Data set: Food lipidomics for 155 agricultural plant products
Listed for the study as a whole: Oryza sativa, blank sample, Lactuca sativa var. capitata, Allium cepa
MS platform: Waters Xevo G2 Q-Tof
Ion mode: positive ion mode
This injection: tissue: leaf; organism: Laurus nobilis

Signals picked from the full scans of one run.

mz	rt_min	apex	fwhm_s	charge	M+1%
133.101	1.23	4.6e2	2	-	-
778.454	1.23	3.7e2	3	-	-
231.209	1.24	9.6e2	3	-	-
502.355	1.24	8.5e2	3	-	-
249.149	1.24	8.4e2	6	-	-
202.167	1.24	4.6e2	2	-	-
339.269	1.24	6.3e2	4	-	-
155.972	1.24	6.3e2	1	-	-
177.089	1.24	4.5e2	2	-	-
157.099	1.24	4.4e2	2	-	-
386.264	1.24	4.3e2	2	-	-
339.222	1.24	4.2e2	2	-	-
316.313	1.24	3.8e2	3	-	-
235.160	1.24	6.0e2	3	-	-
189.163	1.24	3.8e2	5	-	-
487.344	1.25	8.6e2	5	-	-
121.099	1.25	5.5e2	1	-	-
247.135	1.25	4.1e2	3	-	-
353.259	1.25	4.1e2	2	-	-
171.150	1.25	7.7e2	1	-	-
399.254	1.25	5.0e2	5	-	-
125.097	1.25	4.6e2	1	-	-
226.218	1.25	4.3e2	3	-	-
149.932	1.26	1.1e3	5	-	-
381.240	1.26	6.6e2	5	-	-
151.111	1.26	6.1e2	7	-	-
780.456	1.26	5.0e2	2	-	-
216.147	1.26	4.4e2	3	-	-
448.288	1.26	3.9e2	2	-	-
316.327	1.26	3.8e2	2	-	-
368.270	1.26	8.3e2	2	-	-
466.307	1.26	6.2e2	2	-	-
487.336	1.26	5.6e2	3	-	-
316.284	1.27	2.1e3	5	1	18
469.327	1.27	1.0e3	8	-	-
205.115	1.27	5.9e2	2	-	-
111.087	1.27	5.9e2	2	-	-
497.295	1.27	5.8e2	2	-	-
317.282	1.27	5.3e2	3	-	-
447.294	1.27	5.1e2	5	-	-
197.131	1.27	4.6e2	2	-	-
207.139	1.27	4.0e2	3	-	-
253.180	1.28	7.2e2	2	-	-
468.313	1.28	5.8e2	3	-	-
491.311	1.28	5.3e2	2	-	-
387.282	1.28	4.2e2	1	-	-
237.185	1.28	2.2e3	20	-	-
416.313	1.28	6.6e2	3	-	-
221.189	1.28	4.4e2	2	-	-
321.253	1.28	1.0e3	2	-	-
265.143	1.28	9.2e2	12	-	-
197.000	1.28	4.9e2	3	-	-
273.209	1.28	4.4e2	3	-	-
218.157	1.28	4.2e2	1	-	-
209.080	1.29	9.8e2	6	-	-
171.152	1.29	6.0e2	1	-	-
401.265	1.29	5.6e2	8	-	-
155.974	1.29	8.2e2	2	-	-
486.350	1.29	7.3e2	4	-	-
452.320	1.29	7.2e2	1	-	-
500.326	1.29	5.4e2	3	-	-
417.262	1.29	3.8e2	2	-	-
778.439	1.29	3.8e2	2	-	-
279.158	1.30	2.4e3	5	1	12
339.264	1.30	1.2e3	3	-	-
485.320	1.30	9.0e2	3	-	-
516.328	1.30	5.5e2	2	-	-
541.363	1.30	4.4e2	3	-	-
205.086	1.30	1.3e3	3	-	-
231.207	1.30	5.5e2	2	-	-
484.345	1.30	4.3e2	2	-	-
483.310	1.31	2.4e3	7	1	26
199.148	1.31	1.3e3	4	-	-
215.147	1.31	9.2e2	4	-	-
386.271	1.31	7.3e2	2	-	-
255.193	1.31	6.6e2	3	-	-
159.121	1.31	5.2e2	2	-	-
188.963	1.31	5.1e2	5	-	-
202.169	1.31	4.1e2	3	-	-
465.299	1.31	1.1e3	6	1	45
481.288	1.31	9.1e2	2	-	-
235.170	1.31	8.2e2	7	-	-
453.330	1.31	5.8e2	2	-	-
499.304	1.31	4.1e2	2	-	-
144.983	1.31	3.9e2	3	-	-
204.184	1.32	5.7e2	7	-	-
238.188	1.32	5.7e2	2	-	-
273.185	1.32	5.6e2	6	-	-
221.186	1.32	4.1e2	2	-	-
273.204	1.32	9.2e2	2	-	-
481.294	1.32	8.0e2	8	-	-
188.959	1.32	6.7e2	3	-	-
190.957	1.32	5.8e2	2	-	-
170.131	1.32	5.4e2	1	-	-
207.136	1.32	4.4e2	3	-	-
451.320	1.32	2.5e3	13	-	-
147.931	1.32	1.1e3	3	-	-
147.117	1.32	5.4e2	7	-	-
455.313	1.32	4.8e2	2	-	-
491.320	1.32	4.2e2	5	-	-
484.335	1.33	5.7e2	5	-	-
327.162	1.33	5.7e2	3	-	-
285.222	1.33	4.5e2	1	-	-
518.336	1.33	1.5e3	7	-	-
504.362	1.33	8.3e2	5	-	-
249.145	1.33	8.1e2	3	-	-
316.320	1.33	7.3e2	2	-	-
482.293	1.33	5.5e2	2	-	-
497.294	1.33	4.2e2	6	-	-
217.157	1.34	1.2e3	4	-	-
479.275	1.34	1.2e3	5	-	-
234.153	1.34	4.1e2	4	-	-
453.351	1.34	3.8e2	5	-	-
321.202	1.35	8.0e2	6	-	-
133.103	1.35	4.9e2	3	-	-
416.310	1.36	2.0e3	4	-	-
444.334	1.36	1.5e3	4	-	-
449.305	1.36	1.2e3	7	-	-
500.340	1.36	6.6e2	3	-	-
449.293	1.37	1.2e3	5	-	-
452.322	1.37	1.1e3	6	-	-
190.960	1.37	9.1e2	5	-	-
520.363	1.37	6.0e2	9	-	-
197.124	1.37	4.7e2	5	-	-
473.336	1.37	4.3e2	7	-	-
485.327	1.39	1.7e3	7	-	-
285.186	1.39	1.1e3	7	-	-
486.337	1.39	8.3e2	5	-	-
367.205	1.39	5.7e2	5	-	-
316.323	1.39	4.1e2	4	-	-
203.100	1.40	1.2e3	8	-	-
469.319	1.40	8.4e2	11	-	-
229.120	1.40	5.9e2	5	-	-
151.103	1.40	5.3e2	4	-	-
317.208	1.40	5.1e2	2	-	-
234.159	1.40	3.9e2	5	-	-
247.169	1.41	9.8e2	5	-	-
503.349	1.41	6.2e2	6	-	-
440.335	1.41	4.8e2	4	-	-
443.323	1.42	2.4e3	11	-	-
249.150	1.42	6.9e2	8	-	-
518.387	1.42	6.6e2	3	-	-
170.128	1.42	5.9e2	7	-	-
408.258	1.42	5.8e2	3	-	-
444.342	1.43	1.9e3	5	-	-
432.310	1.43	1.5e3	9	-	-
472.340	1.43	9.1e2	11	-	-
453.333	1.43	7.4e2	6	-	-
204.180	1.43	5.3e2	5	-	-
459.325	1.43	1.2e3	7	-	-
323.272	1.43	9.1e2	5	-	-
349.249	1.43	6.0e2	9	-	-
387.288	1.43	4.5e2	5	-	-
273.213	1.43	3.8e2	3	-	-
145.102	1.44	6.0e2	10	-	-
285.180	1.44	5.7e2	3	-	-
423.251	1.44	5.4e2	9	-	-
484.320	1.44	5.3e2	5	-	-
236.173	1.44	4.1e2	2	-	-
199.148	1.45	1.9e3	17	-	-
203.106	1.45	1.4e3	12	-	-
445.331	1.45	6.8e2	5	-	-
403.282	1.45	5.6e2	4	-	-
197.002	1.45	4.2e2	6	-	-
177.122	1.45	3.8e2	2	-	-
369.265	1.46	1.8e3	3	-	-
433.312	1.46	1.3e3	16	-	-
430.333	1.46	1.3e3	10	-	-
311.197	1.46	1.1e3	8	-	-
159.116	1.46	1.0e3	10	-	-
322.258	1.46	7.6e2	8	-	-
189.161	1.46	6.7e2	5	-	-
253.185	1.46	5.2e2	5	-	-
206.128	1.46	4.8e2	6	-	-
301.214	1.46	4.4e2	7	-	-
297.186	1.46	4.0e2	3	-	-
527.383	1.46	3.8e2	5	-	-
235.168	1.47	1.2e3	7	-	-
407.254	1.47	1.1e3	11	-	-
401.274	1.47	1.1e3	8	-	-
518.348	1.47	9.1e2	5	-	-
452.314	1.47	7.6e2	9	-	-
265.193	1.47	5.4e2	5	-	-
299.199	1.47	5.1e2	11	-	-
451.317	1.48	2.1e3	10	-	-
161.132	1.48	1.3e3	22	-	-
443.317	1.48	1.1e3	5	-	-
279.231	1.48	8.2e2	6	-	-
207.137	1.48	7.3e2	8	-	-
537.293	1.48	6.2e2	4	-	-
204.186	1.48	5.6e2	9	-	-
218.163	1.48	4.8e2	9	-	-
173.133	1.48	4.6e2	2	-	-
440.333	1.48	4.2e2	4	-	-
163.147	1.49	1.9e3	10	-	-
190.957	1.49	7.9e2	5	-	-
171.149	1.49	7.3e2	3	-	-
431.331	1.49	6.0e2	4	-	-
297.217	1.49	5.1e2	6	-	-
318.298	1.50	2.5e3	6	-	-
416.314	1.50	2.2e3	10	-	-
409.271	1.50	1.4e3	6	-	-
387.280	1.50	8.2e2	5	-	-
502.344	1.50	8.0e2	4	-	-
170.130	1.50	6.3e2	3	-	-
197.131	1.50	5.8e2	7	-	-
400.287	1.50	5.4e2	9	-	-
488.325	1.50	4.2e2	3	-	-
339.265	1.51	1.5e3	8	1	36
470.326	1.51	5.4e2	11	-	-
319.310	1.51	4.5e2	4	-	-
500.333	1.51	3.8e2	5	-	-
532.345	1.52	1.7e3	6	-	-
157.100	1.52	1.0e3	3	-	-
220.171	1.52	4.7e2	3	-	-
163.075	1.52	4.4e2	7	-	-
243.209	1.52	4.1e2	3	-	-
215.144	1.53	1.0e3	5	-	-
187.147	1.53	9.7e2	10	-	-
220.183	1.53	5.9e2	3	-	-
410.282	1.53	5.5e2	5	-	-
206.124	1.53	5.3e2	2	-	-
484.319	1.54	6.1e2	2	-	-
251.162	1.54	4.8e2	5	-	-
401.281	1.55	1.5e3	2	-	-
221.185	1.55	8.7e2	5	-	-
403.301	1.55	8.3e2	2	-	-
355.263	1.55	5.9e2	2	-	-
399.252	1.55	5.0e2	4	-	-
516.372	1.55	4.0e2	4	-	-
337.246	1.55	7.9e2	2	-	-
177.129	1.55	5.1e2	3	-	-
197.136	1.55	4.1e2	4	-	-
447.277	1.55	3.9e2	5	-	-
517.323	1.55	3.8e2	4	-	-
435.290	1.55	3.8e2	3	-	-
215.139	1.56	1.3e3	6	-	-
481.292	1.56	1.2e3	5	-	-
384.249	1.56	1.0e3	4	-	-
418.291	1.56	8.9e2	2	-	-
452.321	1.56	7.1e2	7	-	-
170.127	1.56	6.9e2	5	-	-
466.304	1.56	6.8e2	4	-	-
583.414	1.56	5.3e2	3	-	-
340.265	1.56	4.1e2	4	-	-
219.175	1.56	2.1e3	3	-	-
381.242	1.56	6.2e2	4	-	-
484.353	1.56	4.0e2	3	-	-
147.122	1.56	3.9e2	2	-	-
500.339	1.57	8.7e2	2	-	-
443.324	1.57	8.3e2	2	-	-
537.294	1.57	7.2e2	3	-	-
365.243	1.57	7.0e2	4	-	-
229.123	1.57	4.7e2	3	-	-
537.307	1.57	6.7e2	3	-	-
602.420	1.57	6.5e2	1	-	-
400.281	1.57	6.3e2	5	-	-
253.248	1.57	5.8e2	2	-	-
469.329	1.57	1.4e3	7	-	-
521.358	1.57	8.3e2	1	-	-
321.258	1.57	7.5e2	2	-	-
484.310	1.57	6.9e2	2	-	-
234.157	1.57	5.8e2	3	-	-
482.297	1.57	5.0e2	2	-	-
447.290	1.57	4.3e2	2	-	-
483.308	1.58	1.2e3	6	-	-
188.957	1.58	8.3e2	15	-	-
485.314	1.58	6.5e2	2	-	-
468.312	1.58	6.0e2	2	-	-
482.286	1.58	4.6e2	3	-	-
181.085	1.58	4.0e2	6	-	-
323.280	1.58	4.0e2	1	-	-
465.298	1.58	2.3e3	6	-	-
189.161	1.58	9.9e2	2	-	-
487.354	1.58	4.2e2	5	-	-
544.393	1.58	3.9e2	2	-	-
271.261	1.59	1.5e3	4	-	-
449.299	1.59	9.3e2	5	-	-
444.345	1.59	4.1e2	1	-	-
520.335	1.59	1.1e3	2	-	-
187.148	1.59	8.3e2	6	-	-
109.062	1.59	6.3e2	1	-	-
133.100	1.59	6.0e2	6	-	-
460.329	1.59	4.7e2	2	-	-
151.112	1.60	2.2e3	6	-	-
469.324	1.60	9.0e2	2	-	-
419.298	1.60	5.3e2	2	-	-
253.253	1.60	7.8e2	2	-	-
355.271	1.60	6.5e2	3	-	-
301.217	1.60	5.0e2	6	-	-
419.290	1.60	4.7e2	3	-	-
532.353	1.61	1.2e3	2	-	-
486.354	1.61	8.7e2	3	-	-
159.113	1.61	8.0e2	1	-	-
123.118	1.61	7.2e2	2	-	-
251.166	1.61	6.5e2	1	-	-
466.290	1.61	6.4e2	3	-	-
197.132	1.61	5.1e2	3	-	-
163.073	1.61	4.7e2	2	-	-
147.116	1.61	6.3e2	5	-	-
272.261	1.61	4.9e2	1	-	-
265.145	1.61	3.8e2	3	-	-
537.307	1.61	8.8e2	2	-	-
601.420	1.61	7.5e2	6	-	-
418.298	1.61	6.4e2	2	-	-
439.321	1.61	4.9e2	2	-	-
583.419	1.61	3.9e2	3	-	-
149.023	1.62	1.2e3	2	-	-
190.961	1.62	5.7e2	4	-	-
401.262	1.62	5.6e2	4	-	-
454.341	1.62	4.1e2	5	-	-
249.150	1.62	6.4e2	5	-	-
188.959	1.62	6.3e2	2	-	-
273.203	1.62	5.6e2	2	-	-
204.187	1.62	4.9e2	3	-	-
498.323	1.63	5.8e2	3	-	-
339.270	1.63	5.7e2	2	-	-
170.126	1.63	4.3e2	3	-	-
453.328	1.63	1.8e3	2	1	26
469.331	1.63	1.3e3	2	-	-
161.134	1.63	5.1e2	2	-	-
251.156	1.63	3.9e2	2	-	-
451.312	1.64	1.9e3	2	-	-
215.140	1.64	1.4e3	2	-	-
485.327	1.64	1.2e3	2	-	-
354.278	1.64	4.4e2	1	-	-
484.338	1.64	3.9e2	6	-	-
149.931	1.64	9.7e2	8	-	-
470.332	1.64	9.6e2	1	-	-
215.144	1.64	7.4e2	2	-	-
485.317	1.65	1.0e3	3	-	-
486.330	1.65	7.7e2	2	-	-
197.130	1.65	7.6e2	4	-	-
402.292	1.65	7.3e2	2	-	-
502.349	1.65	1.9e3	5	-	-
190.957	1.65	6.7e2	8	-	-
188.955	1.65	6.8e2	7	-	-
187.143	1.65	6.3e2	3	-	-
253.177	1.65	5.3e2	3	-	-
213.125	1.65	4.4e2	2	-	-
463.302	1.65	3.8e2	4	-	-
451.320	1.66	1.6e3	4	-	-
221.190	1.66	4.5e2	1	-	-
498.305	1.66	4.0e2	2	-	-
254.249	1.66	3.8e2	3	-	-
499.312	1.66	3.8e2	2	-	-
251.167	1.66	5.9e2	3	-	-
454.334	1.66	5.6e2	5	-	-
431.291	1.66	5.1e2	2	-	-
543.380	1.66	4.6e2	2	-	-
273.189	1.66	4.2e2	1	-	-
149.020	1.66	4.2e2	2	-	-
327.155	1.67	7.1e2	3	-	-
500.321	1.67	6.5e2	4	-	-
182.980	1.67	4.3e2	2	-	-
453.337	1.67	1.7e3	5	-	-
469.325	1.67	9.3e2	2	-	-
503.349	1.68	9.2e2	3	-	-
149.927	1.68	6.9e2	3	-	-
188.958	1.68	6.5e2	3	-	-
157.102	1.68	4.9e2	9	-	-
449.296	1.69	8.3e2	2	-	-
397.238	1.69	7.5e2	5	-	-
341.303	1.69	5.8e2	3	-	-
149.025	1.69	4.9e2	4	-	-
321.255	1.69	1.7e3	5	1	29
450.301	1.69	1.2e3	2	-	-
159.120	1.69	7.2e2	3	-	-
163.147	1.69	6.9e2	4	-	-
111.088	1.69	4.5e2	5	-	-
521.332	1.69	4.0e2	3	-	-
465.291	1.70	8.8e2	3	-	-
389.316	1.70	5.7e2	2	-	-
340.269	1.70	5.1e2	3	-	-
253.182	1.70	4.3e2	3	-	-
218.158	1.70	3.7e2	4	-	-
187.147	1.70	9.5e2	3	-	-
430.338	1.70	4.7e2	4	-	-
365.250	1.70	4.6e2	2	-	-
520.341	1.71	1.5e3	6	-	-
231.136	1.71	1.1e3	6	-	-
436.326	1.71	7.7e2	3	-	-
207.141	1.71	7.5e2	4	-	-
409.277	1.71	6.6e2	3	-	-
143.082	1.71	5.5e2	1	-	-
135.115	1.71	4.3e2	3	-	-
443.320	1.71	1.1e3	3	-	-
159.116	1.71	9.1e2	9	-	-
190.960	1.71	7.6e2	3	-	-
538.347	1.71	4.8e2	2	-	-
386.275	1.71	2.7e3	5	-	-
161.131	1.71	1.3e3	8	-	-
444.344	1.71	6.4e2	6	-	-
518.340	1.71	6.4e2	3	-	-
183.104	1.71	4.0e2	2	-	-
435.324	1.72	2.1e3	5	-	-
368.259	1.72	1.4e3	2	-	-
483.327	1.72	8.9e2	2	-	-
265.142	1.72	5.5e2	6	-	-
486.352	1.72	1.6e3	10	1	27
